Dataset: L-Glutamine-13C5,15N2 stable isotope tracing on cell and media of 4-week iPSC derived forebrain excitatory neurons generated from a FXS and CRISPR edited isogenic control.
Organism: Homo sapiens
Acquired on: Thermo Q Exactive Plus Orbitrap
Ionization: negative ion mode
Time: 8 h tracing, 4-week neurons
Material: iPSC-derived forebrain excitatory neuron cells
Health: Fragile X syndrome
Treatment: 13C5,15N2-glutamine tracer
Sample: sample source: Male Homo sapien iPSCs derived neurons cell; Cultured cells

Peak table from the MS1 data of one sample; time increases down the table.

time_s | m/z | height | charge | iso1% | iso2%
931 | 164.082 | 2.8e5 | - | - | -
931 | 162.078 | 2.7e5 | - | - | -
931 | 255.100 | 2.6e5 | - | - | -
931 | 100.003 | 2.6e5 | - | - | -
931 | 126.030 | 2.6e5 | - | - | -
931 | 180.077 | 2.6e5 | - | - | -
931 | 104.024 | 2.5e5 | - | - | -
931 | 230.104 | 2.5e5 | - | - | -
931 | 229.084 | 2.5e5 | - | - | -
931 | 165.041 | 2.5e5 | - | - | -
931 | 155.035 | 2.4e5 | - | - | -
931 | 123.030 | 2.4e5 | - | - | -
931 | 211.073 | 2.3e5 | - | - | -
931 | 97.003 | 2.3e5 | - | - | -
931 | 76.987 | 2.3e5 | - | - | -
931 | 141.030 | 2.3e5 | - | - | -
931 | 207.088 | 2.3e5 | - | - | -
931 | 168.041 | 2.2e5 | - | - | -
931 | 170.046 | 2.2e5 | - | - | -
931 | 230.068 | 2.2e5 | - | - | -
931 | 219.088 | 2.2e5 | - | - | -
931 | 79.029 | 2.2e5 | - | - | -
931 | 242.105 | 2.1e5 | - | - | -
931 | 220.084 | 2.0e5 | - | - | -
931 | 144.019 | 2.0e5 | - | - | -
931 | 115.029 | 2.0e5 | - | - | -
931 | 212.057 | 2.0e5 | - | - | -
931 | 194.056 | 2.0e5 | - | - | -
931 | 117.045 | 1.9e5 | - | - | -
931 | 192.077 | 1.9e5 | - | - | -
931 | 126.019 | 1.9e5 | - | - | -
931 | 94.040 | 1.8e5 | - | - | -
931 | 178.072 | 1.8e5 | - | - | -
931 | 188.093 | 1.8e5 | - | - | -
931 | 246.100 | 1.8e5 | - | - | -
931 | 215.068 | 1.8e5 | - | - | -
931 | 206.068 | 1.7e5 | - | - | -
931 | 153.066 | 1.7e5 | - | - | -
931 | 141.066 | 1.6e5 | - | - | -
931 | 271.095 | 1.6e5 | - | - | -
931 | 174.041 | 1.6e5 | - | - | -
931 | 227.068 | 1.6e5 | - | - | -
931 | 218.104 | 1.6e5 | - | - | -
931 | 116.034 | 1.6e5 | - | - | -
931 | 72.992 | 1.5e5 | - | - | -
931 | 258.100 | 1.5e5 | - | - | -
931 | 188.046 | 1.5e5 | - | - | -
931 | 221.068 | 1.4e5 | - | - | -
931 | 186.041 | 1.4e5 | - | - | -
931 | 223.073 | 1.4e5 | - | - | -
931 | 96.044 | 1.4e5 | - | - | -
931 | 197.057 | 1.4e5 | - | - | -
931 | 158.054 | 1.3e5 | - | - | -
931 | 187.073 | 1.3e5 | - | - | -
931 | 174.030 | 1.3e5 | - | - | -
931 | 217.084 | 1.3e5 | - | - | -
931 | 235.083 | 1.3e5 | - | - | -
931 | 125.071 | 1.3e5 | - | - | -
931 | 224.094 | 1.3e5 | - | - | -
931 | 139.014 | 1.2e5 | - | - | -
931 | 112.003 | 1.2e5 | - | - | -
931 | 227.104 | 1.2e5 | - | - | -
931 | 172.070 | 1.2e5 | - | - | -
931 | 181.051 | 1.2e5 | - | - | -
931 | 171.030 | 1.1e5 | - | - | -
931 | 239.069 | 1.1e5 | - | - | -
931 | 192.041 | 1.1e5 | - | - | -
931 | 227.093 | 1.0e5 | - | - | -
931 | 251.105 | 1.0e5 | - | - | -
931 | 206.057 | 1.0e5 | - | - | -
931 | 245.079 | 1.0e5 | - | - | -
931 | 165.030 | 1.0e5 | - | - | -
931 | 152.082 | 9.8e4 | - | - | -
931 | 208.072 | 9.7e4 | - | - | -
931 | 247.084 | 9.1e4 | - | - | -
931 | 260.079 | 9.0e4 | - | - | -
931 | 238.085 | 8.8e4 | - | - | -
940 | 114.018 | 2.8e5 | - | - | -
940 | 104.024 | 1.9e5 | - | - | -
940 | 72.992 | 1.1e5 | - | - | -
940 | 73.016 | 8.9e4 | - | - | -
941 | 188.057 | 3.0e5 | - | - | -
941 | 214.073 | 2.8e5 | - | - | -
941 | 147.030 | 2.5e5 | - | - | -
941 | 142.040 | 1.9e5 | - | - | -
941 | 108.038 | 1.9e5 | - | - | -
941 | 158.035 | 1.9e5 | - | - | -
941 | 203.093 | 1.9e5 | - | - | -
941 | 172.051 | 1.7e5 | - | - | -
941 | 146.054 | 1.7e5 | - | - | -
941 | 241.084 | 1.6e5 | - | - | -
941 | 158.071 | 1.6e5 | - | - | -
941 | 191.093 | 1.6e5 | - | - | -
941 | 165.077 | 1.6e5 | - | - | -
941 | 213.089 | 1.5e5 | - | - | -
941 | 185.046 | 1.5e5 | - | - | -
941 | 170.046 | 1.4e5 | - | - | -
941 | 189.041 | 1.4e5 | - | - | -
941 | 219.088 | 1.4e5 | - | - | -
941 | 212.094 | 1.4e5 | - | - | -
941 | 180.077 | 1.4e5 | - | - | -
941 | 199.073 | 1.3e5 | - | - | -
941 | 169.051 | 1.3e5 | - | - | -
941 | 156.056 | 1.3e5 | - | - | -
941 | 212.057 | 1.2e5 | - | - | -
941 | 148.062 | 1.2e5 | - | - | -
941 | 144.019 | 1.2e5 | - | - | -
941 | 220.084 | 1.2e5 | - | - | -
941 | 155.045 | 1.2e5 | - | - | -
941 | 215.057 | 1.1e5 | - | - | -
941 | 182.046 | 1.1e5 | - | - | -
941 | 123.038 | 1.1e5 | - | - | -
941 | 174.954 | 1.0e5 | - | - | -
941 | 119.034 | 9.9e4 | - | - | -
941 | 192.077 | 9.8e4 | - | - | -
941 | 163.050 | 9.6e4 | - | - | -
941 | 174.030 | 9.6e4 | - | - | -
941 | 132.039 | 9.5e4 | - | - | -
941 | 167.045 | 9.4e4 | - | - | -
943 | 133.013 | 9.9e4 | - | - | -
946 | 117.020 | 1.8e5 | - | - | -
946 | 156.942 | 9.4e4 | - | - | -
947 | 244.084 | 1.0e5 | - | - | -
953 | 118.050 | 9.2e4 | - | - | -
956 | 188.939 | 1.2e5 | - | - | -
957 | 80.010 | 9.7e4 | - | - | -
959 | 286.923 | 1.2e5 | - | - | -
959 | 93.000 | 9.3e4 | - | - | -
963 | 134.046 | 5.0e5 | - | - | -
963 | 242.080 | 1.0e5 | - | - | -
963 | 236.079 | 1.4e5 | - | - | -
964 | 135.030 | 8.4e5 | - | - | -
964 | 176.046 | 7.6e5 | - | - | -
964 | 158.035 | 6.7e5 | - | - | -
964 | 89.013 | 6.4e5 | - | - | -
964 | 204.088 | 6.4e5 | - | - | -
964 | 160.062 | 6.4e5 | - | - | -
964 | 185.082 | 6.2e5 | - | - | -
964 | 200.094 | 5.9e5 | - | - | -
964 | 96.055 | 5.7e5 | - | - | -
964 | 172.051 | 5.7e5 | - | - | -
964 | 118.003 | 5.6e5 | - | - | -
964 | 162.030 | 5.4e5 | - | - | -
964 | 154.061 | 5.4e5 | - | - | -
964 | 185.046 | 5.3e5 | - | - | -
964 | 176.057 | 5.3e5 | - | - | -
964 | 180.077 | 4.9e5 | - | - | -
964 | 169.051 | 4.6e5 | - | - | -
964 | 155.035 | 4.6e5 | - | - | -
964 | 119.060 | 4.6e5 | - | - | -
964 | 153.030 | 4.5e5 | - | - | -
964 | 182.056 | 4.5e5 | - | - | -
964 | 176.082 | 4.3e5 | - | - | -
964 | 211.073 | 4.2e5 | - | - | -
964 | 115.029 | 4.1e5 | - | - | -
964 | 219.088 | 4.0e5 | - | - | -
964 | 165.041 | 4.0e5 | - | - | -
964 | 144.019 | 3.5e5 | - | - | -
964 | 117.045 | 3.3e5 | - | - | -
964 | 188.046 | 3.2e5 | - | - | -
964 | 119.035 | 2.9e5 | - | - | -
964 | 186.067 | 2.9e5 | - | - | -
964 | 139.014 | 2.8e5 | - | - | -
964 | 209.067 | 2.5e5 | - | - | -
964 | 192.041 | 2.4e5 | - | - | -
964 | 141.020 | 2.1e5 | - | - | -
964 | 188.082 | 2.1e5 | - | - | -
964 | 204.077 | 2.0e5 | - | - | -
964 | 196.072 | 2.0e5 | - | - | -
964 | 202.062 | 1.9e5 | - | - | -
964 | 268.095 | 1.9e5 | - | - | -
964 | 219.052 | 1.9e5 | - | - | -
964 | 211.062 | 1.8e5 | - | - | -
964 | 226.109 | 1.7e5 | - | - | -
964 | 247.084 | 1.6e5 | - | - | -
964 | 192.052 | 1.5e5 | - | - | -
964 | 298.106 | 1.4e5 | - | - | -
964 | 250.084 | 1.3e5 | - | - | -
964 | 233.079 | 1.2e5 | - | - | -
964 | 185.057 | 1.2e5 | - | - | -
964 | 229.092 | 1.1e5 | - | - | -
964 | 258.111 | 9.0e4 | - | - | -
965 | 256.084 | 2.2e5 | - | - | -
965 | 235.083 | 1.9e5 | - | - | -
965 | 231.063 | 1.1e5 | - | - | -
966 | 179.057 | 8.4e5 | - | - | -
966 | 151.050 | 8.4e5 | - | - | -
966 | 193.072 | 7.9e5 | - | - | -
966 | 108.055 | 7.4e5 | - | - | -
966 | 199.062 | 6.9e5 | - | - | -
966 | 114.018 | 6.9e5 | - | - | -
966 | 137.046 | 6.8e5 | - | - | -
966 | 196.062 | 6.6e5 | - | - | -
966 | 134.071 | 6.5e5 | - | - | -
966 | 135.019 | 6.5e5 | - | - | -
966 | 210.078 | 6.4e5 | - | - | -
966 | 135.066 | 6.0e5 | - | - | -
966 | 98.035 | 6.0e5 | - | - | -
966 | 76.987 | 6.0e5 | - | - | -
966 | 174.078 | 6.0e5 | - | - | -
966 | 161.082 | 5.9e5 | - | - | -
966 | 143.035 | 5.6e5 | - | - | -
966 | 183.067 | 5.4e5 | - | - | -
966 | 76.003 | 5.2e5 | - | - | -
966 | 165.077 | 4.9e5 | - | - | -
966 | 226.073 | 4.9e5 | - | - | -
966 | 162.078 | 4.8e5 | - | - | -
966 | 104.024 | 4.8e5 | - | - | -
966 | 123.030 | 4.6e5 | - | - | -
966 | 146.046 | 4.6e5 | - | - | -
966 | 141.029 | 4.5e5 | - | - | -
966 | 189.041 | 4.3e5 | - | - | -
966 | 158.071 | 4.3e5 | - | - | -
966 | 84.019 | 4.3e5 | - | - | -
966 | 199.073 | 4.2e5 | - | - | -
966 | 170.046 | 4.1e5 | - | - | -
966 | 100.003 | 4.1e5 | - | - | -
966 | 115.014 | 4.1e5 | - | - | -
966 | 79.029 | 3.9e5 | - | - | -
966 | 220.084 | 3.9e5 | - | - | -
966 | 242.105 | 3.8e5 | - | - | -
966 | 215.093 | 3.7e5 | - | - | -
966 | 180.041 | 3.7e5 | - | - | -
966 | 167.045 | 3.6e5 | - | - | -
966 | 155.045 | 3.5e5 | - | - | -
966 | 182.046 | 3.5e5 | - | - | -
966 | 94.040 | 3.4e5 | - | - | -
966 | 116.034 | 3.4e5 | - | - | -
966 | 221.068 | 3.3e5 | - | - | -
966 | 141.066 | 3.2e5 | - | - | -
966 | 178.072 | 3.2e5 | - | - | -
966 | 167.056 | 3.2e5 | - | - | -
966 | 127.014 | 3.1e5 | - | - | -
966 | 227.068 | 3.1e5 | - | - | -
966 | 174.041 | 3.0e5 | - | - | -
966 | 187.073 | 3.0e5 | - | - | -
966 | 164.057 | 2.9e5 | - | - | -
966 | 156.041 | 2.9e5 | - | - | -
966 | 218.104 | 2.9e5 | - | - | -
966 | 126.018 | 2.9e5 | - | - | -
966 | 112.003 | 2.6e5 | - | - | -
966 | 181.072 | 2.5e5 | - | - | -
966 | 168.077 | 2.4e5 | - | - | -
966 | 139.061 | 2.4e5 | - | - | -
966 | 166.025 | 2.2e5 | - | - | -
966 | 152.082 | 2.0e5 | - | - | -
966 | 195.067 | 1.9e5 | - | - | -
966 | 143.045 | 1.9e5 | - | - | -
966 | 222.078 | 1.8e5 | - | - | -
966 | 165.030 | 1.8e5 | - | - | -
966 | 154.025 | 1.7e5 | - | - | -
966 | 96.019 | 1.6e5 | - | - | -
966 | 100.998 | 1.5e5 | - | - | -
966 | 187.098 | 1.5e5 | - | - | -
966 | 208.062 | 1.4e5 | - | - | -
966 | 286.106 | 1.4e5 | - | - | -
966 | 227.057 | 1.4e5 | - | - | -
966 | 245.115 | 1.4e5 | - | - | -
966 | 272.116 | 1.2e5 | - | - | -
966 | 283.131 | 1.1e5 | - | - | -
966 | 299.090 | 1.0e5 | - | - | -
967 | 177.041 | 6.3e5 | - | - | -
967 | 127.050 | 5.9e5 | - | - | -
967 | 191.093 | 5.5e5 | - | - | -
967 | 217.073 | 5.4e5 | - | - | -
967 | 212.094 | 5.1e5 | - | - | -
967 | 168.041 | 4.0e5 | - | - | -
967 | 194.056 | 3.5e5 | - | - | -
967 | 237.089 | 3.4e5 | - | - | -
967 | 216.052 | 2.8e5 | - | - | -
967 | 153.066 | 2.8e5 | - | - | -
967 | 186.041 | 2.5e5 | - | - | -
967 | 129.029 | 2.4e5 | - | - | -
967 | 282.111 | 2.3e5 | - | - | -
967 | 137.071 | 2.3e5 | - | - | -
967 | 125.071 | 2.3e5 | - | - | -
967 | 208.072 | 2.3e5 | - | - | -
967 | 207.052 | 2.2e5 | - | - | -
967 | 251.105 | 2.2e5 | 1 | 8 | -
967 | 223.083 | 2.0e5 | - | - | -
967 | 195.052 | 2.0e5 | - | - | -
967 | 206.057 | 1.9e5 | - | - | -
967 | 99.055 | 1.9e5 | - | - | -
967 | 85.039 | 1.7e5 | - | - | -
967 | 85.003 | 1.7e5 | - | - | -
967 | 246.930 | 1.7e5 | - | - | -
967 | 240.100 | 1.6e5 | - | - | -
967 | 297.111 | 1.6e5 | - | - | -
967 | 238.084 | 1.5e5 | - | - | -
967 | 247.095 | 1.5e5 | - | - | -
967 | 250.094 | 1.4e5 | - | - | -
967 | 253.121 | 1.3e5 | - | - | -
967 | 263.105 | 1.2e5 | - | - | -
967 | 249.099 | 1.2e5 | - | - | -
967 | 286.095 | 1.1e5 | - | - | -
967 | 324.122 | 1.0e5 | - | - | -
967 | 224.068 | 1.0e5 | - | - | -
967 | 222.063 | 9.8e4 | - | - | -
967 | 254.116 | 9.7e4 | - | - | -
967 | 271.132 | 9.6e4 | - | - | -
967 | 272.127 | 9.1e4 | - | - | -
967 | 241.121 | 9.0e4 | - | - | -
967 | 251.079 | 8.8e4 | - | - | -
968 | 225.089 | 5.2e5 | - | - | -
968 | 258.100 | 2.8e5 | - | - | -
968 | 227.105 | 2.5e5 | - | - | -
968 | 283.095 | 1.7e5 | - | - | -
968 | 294.111 | 1.5e5 | - | - | -
968 | 244.120 | 1.3e5 | - | - | -
968 | 287.126 | 1.2e5 | - | - | -
968 | 261.111 | 1.1e5 | - | - | -
968 | 225.078 | 1.1e5 | - | - | -
969 | 205.073 | 8.4e5 | - | - | -
969 | 159.030 | 7.0e5 | - | - | -
969 | 203.057 | 6.9e5 | - | - | -
969 | 200.057 | 6.6e5 | - | - | -
969 | 149.035 | 6.5e5 | - | - | -
969 | 151.061 | 5.9e5 | - | - | -
969 | 142.040 | 5.8e5 | - | - | -
969 | 203.093 | 5.7e5 | - | - | -
969 | 213.089 | 5.6e5 | - | - | -
969 | 190.061 | 5.2e5 | - | - | -
969 | 218.068 | 5.0e5 | - | - | -
969 | 156.056 | 4.9e5 | - | - | -
969 | 164.082 | 4.9e5 | - | - | -
969 | 207.088 | 4.7e5 | - | - | -
969 | 255.100 | 4.6e5 | 1 | 6 | 5
969 | 212.057 | 4.4e5 | - | - | -
969 | 126.030 | 4.3e5 | - | - | -
969 | 97.003 | 4.2e5 | - | - | -
969 | 213.078 | 3.9e5 | - | - | -
969 | 215.057 | 3.4e5 | - | - | -
969 | 206.068 | 3.1e5 | - | - | -
969 | 172.070 | 3.0e5 | - | - | -
969 | 215.068 | 2.9e5 | - | - | -
969 | 188.093 | 2.8e5 | - | - | -
969 | 174.030 | 2.8e5 | - | - | -
969 | 197.057 | 2.6e5 | - | - | -
969 | 192.088 | 2.6e5 | - | - | -
969 | 217.084 | 2.6e5 | - | - | -
969 | 122.071 | 2.5e5 | - | - | -
969 | 201.089 | 2.4e5 | - | - | -
969 | 92.013 | 2.3e5 | - | - | -
969 | 149.082 | 2.2e5 | - | - | -
969 | 233.068 | 2.2e5 | - | - | -
969 | 197.083 | 2.2e5 | - | - | -
969 | 72.992 | 2.2e5 | - | - | -
969 | 201.041 | 2.2e5 | - | - | -
969 | 239.068 | 2.1e5 | - | - | -
969 | 134.054 | 2.1e5 | - | - | -
969 | 181.051 | 2.0e5 | - | - | -
969 | 170.071 | 1.9e5 | - | - | -
969 | 285.111 | 1.9e5 | - | - | -
969 | 260.079 | 1.7e5 | - | - | -
969 | 249.089 | 1.7e5 | - | - | -
969 | 252.089 | 1.6e5 | - | - | -
969 | 228.052 | 1.5e5 | - | - | -
969 | 265.085 | 1.5e5 | 1 | 16 | -
969 | 284.090 | 1.4e5 | - | - | -
969 | 83.032 | 1.4e5 | - | - | -
969 | 224.057 | 1.4e5 | - | - | -
969 | 245.104 | 1.4e5 | - | - | -
969 | 278.116 | 1.4e5 | - | - | -
969 | 256.120 | 1.3e5 | - | - | -
969 | 312.122 | 1.3e5 | - | - | -
969 | 246.063 | 1.2e5 | - | - | -
969 | 217.109 | 1.2e5 | - | - | -
969 | 235.074 | 1.2e5 | - | - | -
969 | 310.106 | 1.2e5 | - | - | -
969 | 251.069 | 1.2e5 | - | - | -
969 | 270.111 | 1.2e5 | - | - | -
969 | 272.079 | 1.1e5 | - | - | -
969 | 287.090 | 1.1e5 | - | - | -
969 | 306.111 | 1.1e5 | 1 | 18 | -
969 | 295.095 | 1.0e5 | - | - | -
969 | 238.109 | 9.8e4 | - | - | -
969 | 338.137 | 9.5e4 | - | - | -
969 | 296.090 | 9.5e4 | - | - | -
969 | 268.084 | 9.4e4 | - | - | -
969 | 237.099 | 9.3e4 | - | - | -
969 | 281.079 | 9.0e4 | - | - | -
969 | 266.105 | 8.9e4 | 1 | 24 | 19
969 | 225.053 | 8.9e4 | - | - | -
969 | 295.131 | 8.8e4 | - | - | -
970 | 228.089 | 8.5e5 | - | - | -
970 | 241.084 | 5.4e5 | 1 | 4 | 25
970 | 232.084 | 5.2e5 | 1 | 4 | 4
970 | 230.104 | 4.7e5 | - | - | -
970 | 229.084 | 4.7e5 | 1 | 4 | -
970 | 192.077 | 4.6e5 | - | - | -
970 | 244.084 | 4.2e5 | - | - | -
970 | 243.100 | 4.2e5 | 1 | 4 | -
970 | 240.089 | 4.1e5 | 1 | 5 | 6
970 | 230.068 | 4.1e5 | - | - | -
970 | 239.105 | 3.6e5 | 1 | 4 | 5
970 | 253.084 | 3.3e5 | 1 | 6 | 6
970 | 267.100 | 3.2e5 | 1 | 5 | -
970 | 246.100 | 3.2e5 | 1 | 6 | -
970 | 234.099 | 3.2e5 | - | - | -
970 | 204.052 | 3.1e5 | - | - | -
